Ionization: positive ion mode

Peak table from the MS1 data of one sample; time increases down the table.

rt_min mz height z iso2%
0.84 477.176 6.0e1 - -
0.85 395.061 9.4e1 - -
0.85 105.116 9.3e1 - -
0.85 104.362 5.9e1 - -
0.86 102.060 7.9e1 - -
0.86 252.022 4.8e1 - -
0.87 713.134 5.8e1 - -
0.88 301.050 8.9e1 - -
0.90 219.034 9.9e1 - -
0.91 517.011 1.4e2 - -
0.91 293.071 5.2e1 - -
0.91 235.100 3.8e1 - -
0.92 427.097 8.2e1 - -
0.92 462.188 3.9e1 - -
0.93 133.065 1.6e2 - -
0.93 365.106 1.5e2 - -
0.93 145.055 1.5e2 - -
0.93 360.152 1.3e2 - -
0.93 279.055 1.3e2 - -
0.93 448.168 1.2e2 - -
0.93 476.170 9.6e1 1 -
0.93 610.202 9.5e1 - -
0.93 163.065 9.4e1 - -
0.93 738.146 8.4e1 - -
0.93 707.209 7.0e1 - -
0.93 271.084 5.3e1 - -
0.93 705.184 4.5e1 - -
0.93 250.078 4.5e1 - -
0.93 115.043 4.0e1 - -
0.93 106.054 3.9e1 - -
0.93 1505.413 3.9e1 - -
0.94 119.020 1.5e2 - -
0.94 141.023 1.2e2 - -
0.94 683.139 1.0e2 - -
0.94 124.043 9.9e1 - -
0.94 665.122 9.0e1 - -
0.94 397.055 6.9e1 - -
0.94 791.258 6.4e1 1 -
0.94 740.161 6.3e1 - -
0.94 348.076 4.6e1 - -
0.94 308.101 4.6e1 - -
0.94 377.051 4.2e1 - -
0.94 385.101 4.2e1 - -
0.94 129.024 3.9e1 - -
0.94 235.096 3.8e1 - -
0.96 332.141 5.9e1 - -
0.96 778.064 4.0e1 - -
0.98 460.204 6.4e1 - -
0.98 230.995 4.5e1 - -
0.99 118.090 1.4e2 1 -
1.00 544.073 7.5e1 - -
1.00 435.956 7.3e1 - -
1.01 275.999 4.4e1 - -
1.03 318.046 1.4e2 - -
1.04 756.074 5.2e1 1 -
1.05 263.091 6.5e1 - -
1.06 334.008 4.2e1 - -
1.13 332.999 6.6e1 - -
1.13 118.092 4.6e1 - -
1.14 334.006 7.1e1 - -
1.16 310.097 1.0e2 - -
1.17 705.081 5.7e1 1 -
1.17 340.087 5.0e1 - -
1.18 304.047 3.9e1 - -
1.18 233.065 3.8e1 - -
1.20 334.012 8.3e1 - -
1.20 229.960 4.1e1 - -
1.21 256.086 5.3e1 - -
1.22 124.045 4.8e1 - -
1.30 436.146 4.8e1 - -
1.30 348.078 4.2e1 - -
1.33 334.011 1.0e2 - -
1.35 333.003 1.0e2 - -
1.37 128.956 4.2e1 - -
1.37 413.965 3.8e1 - -
1.39 332.137 5.3e1 - -
1.41 133.038 7.4e1 - -
1.42 158.968 7.4e1 - -
1.43 150.064 1.5e2 - -
1.44 361.010 4.5e1 - -
1.45 251.076 1.1e2 - -
1.45 340.089 9.1e1 - -
1.45 615.178 6.7e1 1 18
1.45 705.074 6.6e1 - -
1.45 233.065 1.2e2 - -
1.45 162.028 1.0e2 1 -
1.45 308.526 7.1e1 - -
1.46 974.204 1.7e2 1 -
1.46 332.143 5.3e1 - -
1.47 721.041 4.7e1 1 -
1.48 664.120 9.5e1 1 -
1.49 482.114 9.0e1 - -
1.53 436.147 5.2e1 - -
1.55 360.044 4.3e1 - -
1.57 335.007 4.2e1 - -
1.59 663.084 6.0e1 - -
1.59 790.022 4.2e1 - -
1.59 281.091 3.8e1 - -
1.60 304.049 9.0e1 - -
1.60 639.124 5.9e1 - -
1.60 692.031 4.4e1 - -
1.60 576.017 4.4e1 - -
1.60 677.073 3.9e1 - -
1.60 412.964 3.8e1 - -
1.61 360.048 8.7e1 - -
1.61 413.964 7.6e1 - -
1.61 287.976 7.2e1 - -
1.61 693.036 6.0e1 - -
1.62 318.046 1.7e2 - -
1.62 334.011 1.6e2 - -
1.62 397.996 4.8e1 - -
1.62 693.043 6.7e1 - -
1.62 663.079 6.3e1 - -
1.63 334.009 1.7e2 - -
1.65 543.008 5.6e1 - -
1.68 256.139 4.1e1 1 -
1.69 211.971 7.4e1 - -
1.69 256.134 4.1e1 - -
1.70 229.982 4.8e1 - -
1.71 436.138 9.3e1 1 -
1.72 128.958 4.2e1 - -
1.73 141.964 1.5e2 - -
1.73 436.144 9.2e1 - -
1.73 454.153 4.5e1 - -
1.76 308.094 4.0e1 - -
1.80 173.143 6.0e1 - -
1.81 186.960 4.1e1 - -
1.83 173.145 6.7e1 - -
1.87 312.137 8.1e1 - -
1.87 164.116 5.7e1 - -
1.88 165.060 1.5e2 - -
1.88 307.085 1.5e2 - -
1.88 241.160 4.4e1 - -
1.89 613.168 6.7e1 - -
1.89 308.096 5.2e1 - -
1.89 484.129 4.2e1 - -
1.89 113.027 6.8e1 - -
1.89 313.039 5.2e1 - -
1.93 130.971 7.1e1 - -
1.93 128.958 5.5e1 - -
1.93 613.186 4.7e1 - -
1.95 414.168 1.2e2 - -
1.95 286.097 1.0e2 - -
2.00 412.164 1.4e2 1 -
2.00 128.957 5.9e1 - -
2.00 138.098 5.8e1 - -
2.01 143.040 8.2e1 1 -
2.01 305.091 5.6e1 - -
2.02 305.097 6.4e1 - -
2.04 164.081 4.6e1 - -
2.05 406.179 5.5e1 - -
2.06 392.117 6.8e1 - -
2.06 133.109 4.5e1 - -
2.09 919.285 4.0e1 1 -
2.11 375.119 4.7e1 - -
2.11 613.204 4.7e1 - -
2.13 130.972 9.1e1 - -
2.15 158.009 8.6e1 - -
2.16 113.968 1.1e2 1 -
2.16 158.967 1.5e2 - -
2.16 130.013 3.9e1 - -
2.17 342.147 1.0e2 - -
2.19 579.190 6.4e1 - -
2.21 722.072 6.1e1 - -
2.22 296.109 1.6e2 - -
2.22 931.058 8.5e1 1 -
2.22 1093.107 8.0e1 - -
2.22 1517.162 4.7e1 - -
2.22 1120.162 1.4e2 1 -
2.22 1413.248 1.2e2 1 49
2.22 1493.210 9.6e1 1 -
2.22 1224.156 7.8e1 1 40
2.22 1786.309 6.3e1 1 -
2.22 1547.118 6.0e1 1 -
2.22 851.098 5.9e1 - -
2.22 1145.115 5.5e1 - -
2.22 1137.177 4.8e1 - -
2.22 684.179 4.5e1 - -
2.22 1510.225 4.5e1 - -
2.22 456.155 4.4e1 - -
2.23 132.384 1.0e2 - -
2.23 609.097 9.8e1 - -
2.23 705.103 9.5e1 1 -
2.23 145.056 8.2e1 - -
2.23 1469.153 7.3e1 - -
2.23 1043.188 5.0e1 - -
2.23 764.130 4.7e1 1 -
2.23 478.059 4.3e1 - -
2.24 721.069 1.4e2 - -
2.24 1064.162 8.1e1 - -
2.25 590.033 1.1e2 - -
2.25 720.066 1.0e2 - -
2.25 316.086 6.5e1 - -
2.25 723.072 5.2e1 - -
2.27 348.022 1.5e2 - -
2.27 429.985 6.5e1 - -
2.27 426.976 6.0e1 - -
2.27 412.010 4.7e1 - -
2.27 348.028 1.4e2 - -
2.29 418.139 4.7e1 - -
